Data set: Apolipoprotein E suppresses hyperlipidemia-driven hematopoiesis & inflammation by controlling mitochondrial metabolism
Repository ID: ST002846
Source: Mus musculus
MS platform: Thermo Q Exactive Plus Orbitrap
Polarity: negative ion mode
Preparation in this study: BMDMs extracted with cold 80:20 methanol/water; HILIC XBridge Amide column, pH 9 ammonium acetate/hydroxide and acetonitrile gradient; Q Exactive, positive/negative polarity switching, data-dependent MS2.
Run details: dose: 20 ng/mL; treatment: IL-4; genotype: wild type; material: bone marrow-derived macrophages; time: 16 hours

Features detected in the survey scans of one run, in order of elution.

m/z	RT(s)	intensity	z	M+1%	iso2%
149.0455	547	7.5e5	-	-	-
537.0166	547	5.9e5	-	-	-
92.9281	547	4.4e5	-	-	-
867.0282	547	4.2e5	-	-	-
827.0266	547	3.1e5	-	-	-
201.0383	547	3.1e5	-	-	-
855.0072	547	2.6e5	-	-	-
238.0933	547	2.2e5	-	-	-
125.0248	547	2.1e5	-	-	-
222.9816	547	2.0e5	-	-	-
786.5267	547	1.6e5	-	-	-
141.0351	549	1.1e6	-	-	-
85.0299	549	4.1e5	-	-	-
305.2256	549	3.6e5	-	-	-
387.0607	549	3.1e5	-	-	-
359.1200	549	2.0e5	-	-	-
390.0345	550	5.1e5	-	-	-
153.0173	550	3.2e5	-	-	-
447.0356	550	3.1e5	-	-	-
701.0282	550	3.1e5	-	-	-
222.9283	550	2.9e5	-	-	-
304.8766	550	2.6e5	-	-	-
447.9863	550	2.5e5	-	-	-
879.5544	552	7.7e5	-	-	-
141.0435	552	2.7e5	-	-	-
744.5225	552	2.6e5	-	-	-
88.5639	552	2.6e5	-	-	-
140.9857	552	2.3e5	-	-	-
757.5517	552	2.0e5	-	-	-
468.6513	552	1.6e5	-	-	-
797.5494	553	1.2e6	-	-	-
826.0248	553	4.9e5	-	-	-
308.0313	553	3.9e5	-	-	-
140.6747	553	3.8e5	-	-	-
335.0344	553	3.5e5	-	-	-
141.3654	553	2.9e5	-	-	-
692.0027	553	2.7e5	-	-	-
675.0455	553	2.4e5	-	-	-
141.9571	553	1.6e5	-	-	-
79.5637	553	1.1e5	-	-	-
304.8269	555	3.3e5	-	-	-
386.8178	555	1.8e5	-	-	-
140.9893	555	1.8e5	-	-	-
141.3618	558	5.2e5	-	-	-
217.0336	558	5.1e5	-	-	-
221.0671	558	2.9e5	-	-	-
199.9794	558	1.8e5	-	-	-
187.0980	560	1.3e6	-	-	-
209.0798	560	5.7e5	-	-	-
469.0027	560	5.1e5	-	-	-
222.9295	560	3.8e5	-	-	-
387.3075	560	2.4e5	-	-	-
304.9623	560	2.3e5	-	-	-
141.0367	562	1.3e6	-	-	-
141.8012	562	9.5e5	-	-	-
222.8961	562	5.1e5	-	-	-
386.7416	562	3.2e5	-	-	-
304.4735	562	3.0e5	-	-	-
223.0317	563	1.3e6	-	-	-
140.2396	563	9.6e5	-	-	-
469.0649	563	6.6e5	-	-	-
223.0349	563	6.0e5	-	-	-
305.0469	563	5.8e5	-	-	-
304.8238	563	4.6e5	-	-	-
472.0378	563	4.3e5	-	-	-
79.4508	563	4.0e5	-	-	-
550.9882	563	3.9e5	-	-	-
703.0195	563	3.9e5	-	-	-
304.8808	563	3.8e5	-	-	-
304.9953	563	3.2e5	-	-	-
826.5261	563	2.7e5	-	-	-
897.5046	563	2.5e5	-	-	-
223.0013	563	2.5e5	-	-	-
134.0477	563	2.2e5	-	-	-
691.1915	563	2.0e5	-	-	-
786.0246	563	1.8e5	-	-	-
97.0265	563	1.8e5	-	-	-
839.5551	563	1.6e5	-	-	-
137.7606	563	1.4e5	-	-	-
674.0425	565	1.1e6	2	50	-
387.0472	565	8.9e5	-	-	-
223.0293	565	8.3e5	-	-	-
715.5451	565	6.9e5	-	-	-
76.2577	565	5.0e5	-	-	-
469.0579	565	4.5e5	-	-	-
96.7585	565	4.0e5	-	-	-
141.7894	565	2.7e5	-	-	-
387.2303	565	2.6e5	-	-	-
61.3397	565	2.2e5	-	-	-
745.0218	565	1.9e5	-	-	-
61.2274	567	1.3e6	-	-	-
387.0531	567	1.0e6	-	-	-
880.0556	567	9.3e5	1	31	-
141.0294	567	7.9e5	-	-	-
241.0120	567	6.8e5	-	-	-
798.5523	567	2.0e5	-	-	-
307.5136	567	1.8e5	-	-	-
70.4508	567	1.6e5	-	-	-
305.0089	568	1.1e6	-	-	-
140.2417	568	8.7e5	-	-	-
141.7984	568	8.4e5	-	-	-
222.9321	568	3.5e5	-	-	-
386.9868	568	2.6e5	-	-	-
703.5219	568	2.3e5	-	-	-
390.5985	568	2.2e5	-	-	-
70.4516	568	2.0e5	-	-	-
839.0546	570	5.1e5	-	-	-
305.1655	570	3.6e5	-	-	-
662.0158	570	1.7e5	-	-	-
91.0304	570	1.6e5	-	-	-
469.3031	570	1.4e5	-	-	-
387.0061	571	7.5e5	-	-	-
304.9999	571	5.8e5	-	-	-
223.1431	571	4.0e5	-	-	-
305.2203	571	3.7e5	-	-	-
387.1131	571	1.7e5	-	-	-
838.5534	573	1.1e6	-	-	-
70.3391	573	7.7e5	-	-	-
79.4522	573	6.7e5	-	-	-
167.0213	573	6.2e5	-	-	-
82.0034	573	5.8e5	-	-	-
744.0202	573	5.4e5	-	-	-
305.1699	573	3.6e5	-	-	-
117.2597	573	2.7e5	-	-	-
468.6473	573	2.1e5	-	-	-
88.5625	573	2.0e5	-	-	-
468.7561	573	1.9e5	-	-	-
85.0299	573	1.8e5	-	-	-
245.0435	575	1.3e6	-	-	-
141.0310	575	5.7e5	-	-	-
141.7914	575	4.1e5	-	-	-
211.0828	575	2.5e5	-	-	-
141.0346	576	8.5e5	-	-	-
785.0227	576	6.2e5	-	-	-
304.8234	576	4.7e5	-	-	-
140.2483	576	4.6e5	-	-	-
140.9812	576	3.2e5	-	-	-
62.1870	576	9.8e4	-	-	-
141.0326	578	4.5e5	-	-	-
141.0534	578	3.2e5	-	-	-
519.0314	578	2.3e5	-	-	-
765.0412	578	1.9e5	-	-	-
469.4164	578	1.8e5	-	-	-
283.0288	580	2.1e5	-	-	-
173.0823	581	7.4e5	-	-	-
386.9425	581	1.2e5	-	-	-
140.2448	583	8.6e5	-	-	-
764.0388	583	8.0e5	-	-	-
304.4664	583	6.3e5	-	-	-
223.0054	583	5.7e5	-	-	-
386.2305	583	4.4e5	-	-	-
145.9654	583	3.8e5	-	-	-
63.9624	583	3.1e5	-	-	-
387.3189	583	3.0e5	-	-	-
110.0084	583	2.3e5	-	-	-
240.9925	583	2.2e5	-	-	-
467.9690	583	2.1e5	-	-	-
600.0323	584	1.0e6	-	-	-
682.0387	584	7.9e5	-	-	-
387.8204	584	4.4e5	-	-	-
223.1476	584	4.3e5	-	-	-
141.0527	584	4.2e5	-	-	-
222.6761	584	3.4e5	-	-	-
304.4734	584	3.2e5	-	-	-
386.2406	584	2.5e5	-	-	-
140.6108	584	2.4e5	-	-	-
218.0108	586	7.1e5	-	-	-
368.0642	588	1.1e6	-	-	-
308.0425	588	1.0e6	-	-	-
744.0691	588	8.1e5	1	29	-
568.0117	588	6.7e5	-	-	-
786.0931	588	3.8e5	-	-	-
196.0288	588	3.6e5	-	-	-
826.0740	588	3.6e5	-	-	-
450.0675	588	3.5e5	-	-	-
219.0426	588	2.9e5	-	-	-
390.0461	588	1.8e5	-	-	-
128.0047	588	1.7e5	-	-	-
322.9955	589	4.3e5	-	-	-
459.0783	589	3.4e5	-	-	-
846.5389	589	2.3e5	-	-	-
199.0706	589	2.3e5	-	-	-
298.1023	589	2.2e5	-	-	-
868.0980	589	1.9e5	-	-	-
432.0277	589	1.8e5	-	-	-
158.9891	591	3.5e5	-	-	-
117.0193	591	1.2e5	-	-	-
622.0844	593	1.0e6	-	-	-
704.0888	593	6.9e5	1	27	-
732.0192	593	4.3e5	-	-	-
216.0993	593	3.5e5	-	-	-
140.2509	593	2.1e5	-	-	-
540.0779	594	1.3e6	1	16	-
141.0348	594	1.3e6	3	24	-
813.0211	594	6.5e5	-	-	-
141.0025	594	6.0e5	-	-	-
692.0775	594	5.1e5	-	-	-
82.0034	594	5.0e5	-	-	-
222.8949	594	4.6e5	-	-	-
404.9991	594	4.3e5	-	-	-
223.1091	594	3.5e5	-	-	-
723.0305	594	3.2e5	-	-	-
386.7402	594	3.0e5	-	-	-
582.9815	594	2.1e5	-	-	-
785.5265	594	1.9e5	-	-	-
305.0819	594	1.9e5	-	-	-
805.5362	594	1.4e5	-	-	-
528.0667	596	9.7e5	1	16	-
610.0730	596	7.3e5	-	-	-
805.0348	596	4.2e5	-	-	-
569.0079	596	4.0e5	-	-	-
651.0133	596	3.8e5	-	-	-
259.0913	596	3.6e5	-	-	-
221.4795	596	2.8e5	-	-	-
111.0201	596	1.9e5	-	-	-
881.0577	596	1.7e5	-	-	-
92.9281	596	1.2e5	-	-	-
141.7998	598	1.3e6	-	-	-
140.2420	598	1.3e6	-	-	-
74.0249	598	5.1e5	-	-	-
307.5155	598	3.2e5	-	-	-
97.0266	598	2.7e5	-	-	-
774.0823	598	2.7e5	-	-	-
223.0575	598	2.7e5	-	-	-
383.5107	598	2.6e5	-	-	-
224.5776	598	2.3e5	-	-	-
718.0515	598	2.0e5	-	-	-
511.0173	598	1.3e5	-	-	-
141.8016	599	1.3e6	-	-	-
846.0403	599	5.5e5	-	-	-
682.0301	599	1.9e5	-	-	-
744.5209	599	1.8e5	-	-	-
764.5365	599	1.7e5	-	-	-
140.2399	601	1.3e6	-	-	-
91.0303	601	2.5e5	-	-	-
117.0753	601	1.2e5	-	-	-
674.0424	602	8.7e5	-	-	-
159.0667	602	6.3e5	-	-	-
386.8192	602	2.7e5	-	-	-
181.0484	602	2.3e5	-	-	-
280.0531	602	2.0e5	-	-	-
386.9867	602	2.0e5	-	-	-
88.5637	602	1.8e5	-	-	-
691.1917	602	1.8e5	-	-	-
542.9625	602	1.7e5	-	-	-
468.7547	602	1.4e5	-	-	-
198.0497	604	4.1e5	-	-	-
839.0544	604	3.2e5	-	-	-
733.0176	604	2.4e5	-	-	-
90.0279	604	1.5e5	-	-	-
127.9966	606	8.1e5	-	-	-
131.0351	606	6.9e5	-	-	-
116.0467	606	2.2e5	-	-	-
223.1123	607	3.7e5	-	-	-
144.0247	607	3.7e5	-	-	-
469.0578	607	3.4e5	-	-	-
701.0268	607	2.5e5	-	-	-
140.9886	607	2.5e5	-	-	-
387.2371	607	2.1e5	-	-	-
427.0190	607	1.8e5	-	-	-
469.4080	607	1.5e5	-	-	-
308.0991	609	7.7e5	-	-	-
82.0034	609	4.6e5	-	-	-
220.0832	609	2.2e5	-	-	-
171.1027	609	1.6e5	-	-	-
68.0142	609	1.4e5	-	-	-
71.0139	609	1.1e5	-	-	-
129.0196	611	5.1e5	-	-	-
305.2204	611	3.6e5	-	-	-
387.3081	611	2.9e5	-	-	-
233.0046	611	2.4e5	-	-	-
198.0753	611	1.8e5	-	-	-
305.0877	611	1.6e5	-	-	-
61.9883	611	1.4e5	-	-	-
223.0112	612	9.2e5	-	-	-
390.1026	612	3.5e5	-	-	-
155.0326	612	2.9e5	-	-	-
141.0458	612	2.3e5	-	-	-
467.9675	612	2.0e5	-	-	-
718.0514	612	1.8e5	-	-	-
266.0786	612	1.7e5	-	-	-
141.0360	614	1.3e6	-	-	-
305.5788	614	6.0e5	-	-	-
387.8208	614	4.4e5	-	-	-
197.0489	614	2.5e5	-	-	-
470.0890	614	2.2e5	-	-	-
365.9832	614	1.2e5	-	-	-
402.0380	615	1.3e6	-	-	-
498.0562	615	1.0e6	1	16	-
662.0650	615	6.5e5	-	-	-
730.0544	615	6.1e5	-	-	-
744.0696	615	5.4e5	-	-	-
140.9835	615	2.5e5	-	-	-
304.9642	615	2.1e5	-	-	-
609.9981	615	1.6e5	-	-	-
382.1369	615	1.3e5	-	-	-
252.0468	617	1.3e6	-	-	-
320.0346	617	1.3e6	1	12	-
305.0053	617	1.3e6	-	-	-
484.0410	617	1.1e6	-	-	-
580.0604	617	9.7e5	-	-	-
238.0311	617	9.6e5	-	-	-
566.0451	617	8.3e5	-	-	-
442.1577	617	2.5e5	-	-	-
135.0202	617	2.4e5	-	-	-
648.0499	619	6.8e5	-	-	-
423.1127	619	4.7e5	-	-	-
232.9791	619	2.6e5	-	-	-
377.0870	619	2.4e5	-	-	-
386.2409	619	2.3e5	-	-	-
221.0309	620	1.7e5	-	-	-
305.0381	622	9.7e5	-	-	-
167.0328	622	4.6e5	-	-	-
145.0510	622	4.5e5	-	-	-
565.1382	622	4.3e5	-	-	-
305.1709	622	3.1e5	-	-	-
249.0360	622	2.4e5	-	-	-
386.8231	622	2.1e5	-	-	-
239.0777	622	1.5e5	-	-	-
141.0278	624	1.1e6	-	-	-
140.9926	624	3.9e5	-	-	-
647.1430	624	2.0e5	-	-	-
331.0397	624	1.8e5	-	-	-
68.0142	624	1.7e5	-	-	-
140.9960	625	9.3e5	-	-	-
720.0911	625	4.2e5	-	-	-
184.0592	625	3.9e5	-	-	-
223.0590	625	2.9e5	-	-	-
102.0560	625	2.9e5	-	-	-
115.0037	625	2.5e5	-	-	-
249.0468	625	2.4e5	-	-	-
141.9566	625	1.7e5	-	-	-
801.0928	627	1.1e6	1	31	-
223.0056	627	5.4e5	-	-	-
726.1369	627	5.2e5	-	-	-
140.6732	627	4.2e5	-	-	-
386.9932	627	4.1e5	-	-	-
146.0590	627	3.3e5	-	-	-
559.1240	627	3.2e5	-	-	-
395.1169	627	3.1e5	-	-	-
407.0463	627	2.2e5	-	-	-
386.9418	627	1.5e5	-	-	-
562.1280	629	1.3e6	-	-	-
313.1132	629	8.9e5	-	-	-
242.0801	629	6.8e5	-	-	-
109.0408	629	3.7e5	-	-	-
228.0625	629	3.4e5	-	-	-
198.0752	629	2.4e5	-	-	-
758.0687	629	1.8e5	-	-	-
799.5735	629	1.7e5	-	-	-
468.6519	629	1.7e5	-	-	-
226.0280	629	1.4e5	-	-	-
644.1321	630	9.6e5	-	-	-
808.1417	630	4.6e5	-	-	-
883.0968	630	4.3e5	-	-	-
203.0208	630	3.8e5	-	-	-
413.0542	630	2.3e5	-	-	-
331.0501	630	2.2e5	-	-	-
489.0485	630	1.5e5	-	-	-
256.2368	630	1.5e5	-	-	-
302.0551	632	1.4e5	-	-	-
223.3673	633	7.3e5	-	-	-
141.7983	633	5.6e5	-	-	-
140.2420	633	5.3e5	-	-	-
209.9997	633	2.4e5	-	-	-
142.1966	633	2.1e5	-	-	-
318.0690	633	1.8e5	-	-	-
73.0297	635	7.9e5	-	-	-
141.8007	635	6.3e5	-	-	-
195.0514	635	5.3e5	-	-	-
795.0318	635	3.4e5	-	-	-
131.0464	635	2.9e5	-	-	-
221.0310	635	1.8e5	-	-	-
140.6107	635	1.8e5	-	-	-
400.0728	635	1.7e5	-	-	-
467.0144	637	1.2e6	-	-	-
131.0351	637	1.1e6	-	-	-
549.0165	637	9.0e5	-	-	-
713.0276	637	8.6e5	1	42	-
631.0236	637	7.3e5	1	49	-
82.0035	637	5.2e5	-	-	-
139.0015	637	4.4e5	-	-	-
223.1450	637	4.4e5	-	-	-
235.0201	637	3.8e5	-	-	-
673.0327	637	3.7e5	-	-	-
153.0173	637	3.4e5	-	-	-
317.0236	637	3.2e5	-	-	-
236.0655	638	7.3e5	-	-	-
268.0416	638	6.9e5	-	-	-
432.0486	638	6.0e5	-	-	-
222.6766	638	5.3e5	-	-	-
755.0393	638	5.2e5	-	-	-
514.0512	638	5.1e5	-	-	-
140.6747	638	4.9e5	-	-	-
304.4738	638	4.8e5	-	-	-
305.2255	638	3.9e5	-	-	-
386.2405	638	3.3e5	-	-	-
387.3140	638	2.9e5	-	-	-
212.0905	638	2.8e5	-	-	-
350.0452	640	6.6e5	-	-	-
